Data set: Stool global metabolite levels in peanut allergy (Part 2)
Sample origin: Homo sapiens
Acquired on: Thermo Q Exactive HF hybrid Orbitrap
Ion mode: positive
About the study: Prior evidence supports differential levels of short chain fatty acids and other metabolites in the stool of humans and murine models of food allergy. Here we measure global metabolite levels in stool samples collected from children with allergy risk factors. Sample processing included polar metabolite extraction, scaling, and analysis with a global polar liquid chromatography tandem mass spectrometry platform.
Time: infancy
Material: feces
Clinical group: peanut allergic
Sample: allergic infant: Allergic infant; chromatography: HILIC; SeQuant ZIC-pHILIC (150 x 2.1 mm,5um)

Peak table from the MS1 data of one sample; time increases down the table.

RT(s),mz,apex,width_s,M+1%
708,222.0786,2.4e5,13,-
708,265.0621,2.2e5,13,-
708,574.2327,2.2e5,13,-
708,278.1222,2.1e5,14,-
708,244.1663,1.9e5,5,-
708,96.2226,1.5e5,11,-
709,148.0939,8.6e5,10,-
709,158.0450,4.5e5,11,-
709,263.1052,3.2e5,20,-
709,118.3911,3.0e5,8,-
709,117.7833,2.8e5,8,-
709,286.1006,1.8e5,11,-
711,104.0900,4.8e5,14,-
713,212.0543,7.3e5,15,-
713,69.0342,4.8e5,14,-
713,117.8058,2.1e5,13,-
713,118.0698,1.9e5,22,-
714,118.0396,5.8e5,11,-
714,265.1145,5.3e5,5,-
714,189.1241,4.7e5,5,-
714,329.1754,4.5e5,24,-
714,104.0522,4.4e5,21,-
714,82.0657,3.2e5,16,-
714,100.0947,2.9e5,17,-
714,105.0682,2.0e5,9,-
716,212.0560,1.0e6,16,-
716,117.7820,9.0e5,11,17
716,300.3427,8.3e5,5,-
716,118.3921,8.2e5,11,-
718,118.0403,6.9e5,14,-
718,148.0719,5.1e5,11,-
718,175.0718,3.1e5,6,-
718,72.0815,2.8e5,23,-
719,284.0962,9.9e5,16,-
719,118.0993,8.2e5,14,-
719,118.0733,6.4e5,11,-
719,118.1327,6.1e5,21,-
719,83.0498,5.6e5,19,-
719,329.1723,5.5e5,21,-
719,101.0418,5.2e5,14,-
719,100.0580,4.0e5,16,-
719,121.7879,1.5e5,13,-
721,284.0984,1.1e6,16,-
721,162.0766,6.4e5,19,-
721,142.0867,5.4e5,16,-
721,101.0421,4.6e5,14,-
721,407.1678,4.5e5,14,19
721,436.1878,4.0e5,22,-
721,384.1481,3.8e5,13,-
721,139.0557,3.5e5,9,-
721,100.0585,3.1e5,16,-
721,249.0598,2.3e5,8,-
721,288.1063,2.2e5,9,-
721,289.0537,2.0e5,9,-
722,117.8059,2.8e5,11,-
722,118.3683,2.5e5,17,-
722,384.1517,2.5e5,16,-
722,241.0817,1.8e5,8,-
724,230.1243,5.9e5,11,-
724,266.0462,5.6e5,11,-
724,407.1639,4.2e5,17,20
724,266.2037,4.0e5,14,-
724,139.0551,3.5e5,12,-
724,231.0175,1.5e5,13,-
725,148.0973,9.1e5,14,-
725,230.2506,7.2e5,14,-
725,233.1505,5.3e5,25,-
725,238.0913,3.6e5,18,-
725,159.1131,3.3e5,22,-
725,150.0762,3.0e5,8,-
725,189.1600,2.4e5,18,-
725,148.0720,2.3e5,8,-
725,249.1153,2.3e5,14,-
725,171.1131,2.2e5,8,-
725,404.1543,2.0e5,9,-
725,220.0808,2.0e5,15,-
725,118.0414,2.0e5,13,-
725,260.1233,1.7e5,6,-
725,229.3582,1.6e5,18,-
725,302.0971,1.4e5,9,-
727,310.1145,8.7e5,20,19
727,233.1487,6.4e5,23,-
727,231.1842,5.8e5,8,-
727,110.0575,5.5e5,15,-
727,88.0399,4.3e5,17,-
727,192.0870,3.8e5,6,-
727,147.0767,2.2e5,6,-
727,255.1327,1.7e5,15,-
728,118.1101,8.7e5,9,-
728,266.0440,5.5e5,15,-
728,255.1351,2.0e5,13,-
728,175.1444,1.9e5,9,-
728,288.1037,1.5e5,17,-
728,212.1763,1.5e5,9,-
730,286.0906,4.8e5,18,-
730,171.1495,2.4e5,6,-
730,407.1503,1.5e5,13,-
732,238.0931,4.9e5,14,-
732,511.1612,3.7e5,13,-
732,192.0873,3.4e5,7,-
732,219.0983,3.1e5,17,-
732,291.1199,2.9e5,15,-
732,506.2109,2.3e5,15,-
732,162.1129,1.6e5,6,-
733,286.0935,4.5e5,12,-
733,252.1087,4.1e5,16,-
733,323.1464,3.7e5,15,-
733,150.0766,3.7e5,14,-
733,358.1320,2.8e5,15,-
733,221.2234,2.8e5,9,-
733,272.1702,2.2e5,33,-
733,407.1465,1.9e5,20,-
733,90.0920,1.5e5,7,-
733,132.0774,1.5e5,16,-
734,296.0988,5.0e5,48,18
734,324.1273,4.0e5,16,-
734,323.1431,3.8e5,16,-
734,252.1068,3.5e5,23,-
734,291.1172,3.2e5,12,-
734,144.9826,3.2e5,18,-
734,102.0637,3.1e5,7,-
734,123.0406,2.7e5,21,-
734,158.0453,2.7e5,10,-
734,220.0828,2.5e5,14,-
734,230.1504,2.4e5,11,-
734,206.0666,2.3e5,23,-
734,367.1230,2.2e5,7,-
734,89.1081,2.0e5,15,-
734,236.1828,2.0e5,28,-
734,204.1382,2.0e5,13,-
734,343.1745,2.0e5,10,-
734,156.1385,1.8e5,10,-
734,86.0970,1.8e5,9,-
734,91.0546,1.8e5,12,-
734,362.1676,1.6e5,17,-
734,281.1410,1.5e5,10,-
736,176.1443,3.6e5,9,-
736,221.1051,3.4e5,13,11
736,229.1556,3.4e5,10,-
736,130.0505,2.2e5,16,-
736,343.1705,2.0e5,15,-
737,296.0961,5.3e5,47,17
737,409.1618,4.5e5,18,-
737,70.0659,2.7e5,16,-
737,72.0816,2.4e5,8,-
737,165.0884,1.9e5,65,-
739,409.1658,4.5e5,16,-
739,183.0869,4.3e5,15,-
739,367.1191,3.3e5,16,-
739,351.2005,3.3e5,10,-
739,506.2060,2.9e5,26,-
739,310.1512,2.0e5,17,24
739,362.1633,1.9e5,25,-
739,291.1677,1.6e5,23,-
739,420.1960,1.5e5,19,-
739,84.0452,1.5e5,16,-
740,275.1339,1.1e6,16,12
740,177.1004,9.3e5,15,5
740,176.1455,6.7e5,12,7
740,183.0864,3.8e5,22,-
740,351.1969,3.6e5,13,-
740,221.2247,3.4e5,12,8
740,193.0824,2.7e5,15,-
740,245.1119,2.4e5,14,-
740,310.1479,2.3e5,20,21
740,229.1544,2.2e5,16,-
740,206.0655,1.8e5,18,-
740,204.1392,1.7e5,14,-
740,132.0658,1.6e5,19,-
740,312.1933,1.5e5,16,21
740,276.1373,1.5e5,15,-
742,116.0711,8.6e5,19,-
742,139.0183,5.3e5,32,-
742,102.1283,3.7e5,20,-
742,312.1900,1.7e5,16,19
742,204.0874,1.4e5,19,-
743,302.1331,4.1e5,16,-
743,277.1016,2.9e5,15,-
743,277.1043,2.7e5,16,-
743,86.0970,2.1e5,13,-
743,173.2059,1.9e5,11,-
743,245.1144,1.8e5,13,-
743,288.0840,1.7e5,10,-
745,447.1415,8.5e5,16,16
745,201.1600,4.7e5,20,-
745,365.1035,2.4e5,48,-
745,246.1572,2.1e5,15,-
745,399.1467,1.7e5,18,-
745,205.0819,1.6e5,14,-
746,403.1328,6.0e5,19,20
746,247.1280,5.2e5,7,15
746,302.1362,3.3e5,20,18
748,135.1020,5.0e5,28,-
748,345.1784,3.5e5,14,14
748,118.1094,1.7e5,11,-
748,448.1441,1.7e5,14,-
748,223.1725,1.6e5,13,-
749,403.1368,4.4e5,23,20
749,132.1024,4.1e5,24,-
749,246.1550,3.2e5,12,-
